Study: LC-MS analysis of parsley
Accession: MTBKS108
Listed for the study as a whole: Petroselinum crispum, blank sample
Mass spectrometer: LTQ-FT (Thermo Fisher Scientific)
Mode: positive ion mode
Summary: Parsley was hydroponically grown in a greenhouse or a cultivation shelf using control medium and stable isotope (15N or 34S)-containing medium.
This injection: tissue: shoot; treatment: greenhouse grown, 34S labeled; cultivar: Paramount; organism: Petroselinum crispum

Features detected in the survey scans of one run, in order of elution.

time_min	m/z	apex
32.21	368.1913	8.2e4
32.21	396.2222	2.5e4
32.21	478.1541	2.2e4
32.26	466.1553	1.7e5
32.26	914.2747	3.7e4
32.26	428.2118	3.5e4
32.26	342.1756	2.3e4
32.26	514.2500	2.1e4
32.26	238.0710	2.1e4
32.26	362.1805	2.0e4
32.26	445.1341	1.9e4
32.34	413.2014	6.4e4
32.34	339.2009	4.4e4
32.34	620.2527	1.9e4
32.41	323.1697	1.4e5
32.41	376.1599	3.2e4
32.41	341.1231	2.9e4
32.41	425.1232	2.1e4
32.41	340.1952	2.0e4
32.47	369.1573	1.3e5
32.47	414.1963	5.3e4
32.47	404.1944	5.3e4
32.47	476.2697	1.9e4
32.54	467.2095	1.6e5
32.54	382.2066	6.1e4
32.54	283.1748	5.6e4
32.59	366.2120	1.6e5
32.59	548.1638	5.0e4
32.59	375.1279	3.6e4
32.59	522.2760	3.2e4
32.59	392.1512	2.8e4
32.59	513.1272	2.4e4
32.59	625.2523	1.7e4
32.65	496.2385	1.1e5
32.65	396.1858	3.2e4
32.65	582.1658	2.8e4
32.65	479.2111	2.6e4
32.65	353.1312	2.5e4
32.65	543.2052	1.8e4
32.65	612.2488	1.7e4
32.70	410.1392	1.3e5
32.70	408.1433	7.8e4
32.70	380.1912	2.9e4
32.70	312.1645	2.1e4
32.77	457.2282	3.9e4
32.77	629.1654	3.3e4
32.77	536.2914	3.0e4
32.77	370.1719	2.3e4
32.83	394.1442	5.7e4
32.83	256.1752	4.0e4
32.83	284.2064	3.2e4
32.83	494.1526	2.7e4
32.83	407.0951	2.3e4
32.89	730.3504	3.2e4
32.89	239.1490	1.7e4
32.89	476.2324	1.7e4
32.95	477.1230	5.4e4
32.95	474.1724	4.4e4
32.95	492.2799	2.3e4
32.95	434.1655	1.7e4
32.95	472.2362	1.5e4
32.99	402.2332	2.7e4
32.99	368.1543	2.6e4
32.99	432.2431	2.0e4
32.99	552.2080	1.5e4
33.04	371.1908	2.0e5
33.04	206.0446	7.9e4
33.04	466.1914	6.3e4
33.04	209.1382	4.9e4
33.04	656.2180	2.5e4
33.04	406.2061	1.5e4
33.07	386.1654	6.6e4
33.07	392.2273	4.4e4
33.07	509.2230	4.2e4
33.07	185.1172	3.0e4
33.07	731.2873	2.9e4
33.07	746.2420	2.7e4
33.07	814.3718	1.9e4
33.11	468.2072	1.9e5
33.11	724.3016	1.3e5
33.11	498.2495	8.7e4
33.11	715.3147	6.8e4
33.11	385.1255	6.0e4
33.11	415.1586	2.4e4
33.11	447.0940	1.7e4
33.11	397.1505	1.7e4
33.15	611.1606	1.3e5
33.15	433.1700	6.3e4
33.15	525.2168	3.3e4
33.15	542.2446	2.6e4
33.15	354.1754	2.6e4
33.15	369.1531	2.5e4
33.15	545.2228	2.1e4
33.19	540.2265	2.3e4
33.19	590.2491	2.0e4
33.19	729.2551	1.9e4
33.24	738.2430	9.3e4
33.24	592.2431	4.5e4
33.24	399.0683	2.0e4
33.24	298.0963	1.9e4
33.29	253.1280	7.7e4
33.29	536.2911	6.5e4
33.29	291.0837	5.2e4
33.29	330.2120	4.6e4
33.29	353.1313	3.6e4
33.29	300.0922	3.2e4
33.29	275.1101	2.8e4
33.29	557.2207	2.7e4
33.29	358.2432	2.1e4
33.35	354.1185	7.7e4
33.35	712.3595	5.8e4
33.35	346.1328	3.1e4
33.35	486.1605	3.1e4
33.35	425.2005	2.0e4
33.35	344.1375	1.9e4
33.35	564.3227	1.9e4
33.41	570.2390	4.6e4
33.41	368.1912	3.9e4
33.41	436.1812	2.9e4
33.49	520.1656	1.1e5
33.49	471.2072	7.8e4
33.49	527.2328	2.2e4
33.49	413.2008	1.9e4
33.49	325.1860	1.6e4
33.55	378.1752	7.7e4
33.55	281.1591	4.7e4
33.55	406.2070	4.1e4
33.55	493.1831	1.5e4
33.60	339.0918	1.4e5
33.60	866.3498	8.4e4
33.60	522.2154	3.1e4
33.60	463.1194	2.5e4
33.64	309.1640	7.8e4
33.64	307.1682	6.0e4
33.64	297.1806	5.7e4
33.64	321.0814	4.4e4
33.64	484.2027	2.9e4
33.64	470.2237	2.4e4
33.67	875.8894	1.5e5
33.67	498.2459	1.3e5
33.67	481.1923	9.8e4
33.67	525.2163	2.8e4
33.67	403.1590	2.3e4
33.67	810.3609	1.9e4
33.67	428.2131	1.5e4
33.67	862.3537	1.5e4
33.73	386.2018	1.4e5
33.73	438.1965	1.1e5
33.73	503.1868	6.8e4
33.73	512.2350	3.8e4
33.73	344.1914	3.3e4
33.73	382.2069	2.5e4
33.73	542.2432	2.4e4
33.73	372.2221	1.9e4
33.73	374.1062	1.8e4
33.73	241.1073	1.8e4
33.73	884.9030	1.6e4
33.77	493.1555	2.4e4
33.77	544.2586	2.3e4
33.77	786.1628	2.2e4
33.77	440.2115	1.9e4
33.77	338.1808	1.7e4
33.77	312.1654	1.7e4
33.83	396.1860	8.0e4
33.83	361.1490	6.5e4
33.83	379.1600	5.4e4
33.83	786.1680	1.8e4
33.87	366.2120	1.6e5
33.87	664.3016	4.9e4
33.87	647.2762	4.3e4
33.87	331.1748	1.9e4
33.93	566.3012	5.0e4
33.93	457.2277	4.1e4
33.93	506.1861	3.9e4
33.93	551.2724	1.8e4
33.93	408.1859	1.8e4
33.93	368.1545	1.5e4
34.00	462.2543	2.0e5
34.00	568.2978	3.9e4
34.00	445.2281	2.8e4
34.00	385.1862	2.6e4
34.00	620.2562	1.8e4
34.00	514.2513	1.8e4
34.05	511.2360	1.3e5
34.05	327.2016	5.5e4
34.05	532.0862	3.8e4
34.05	486.0828	3.8e4
34.05	199.9877	2.6e4
34.05	520.2979	1.6e4
34.05	484.2441	1.6e4
34.10	467.2095	3.0e4
34.10	492.2062	2.5e4
34.10	455.1523	1.7e4
34.16	774.3755	1.1e5
34.16	433.1700	1.0e5
34.16	471.1260	5.3e4
34.16	301.1279	3.3e4
34.16	601.2478	3.1e4
34.16	486.2530	1.8e4
34.16	471.2415	1.7e4
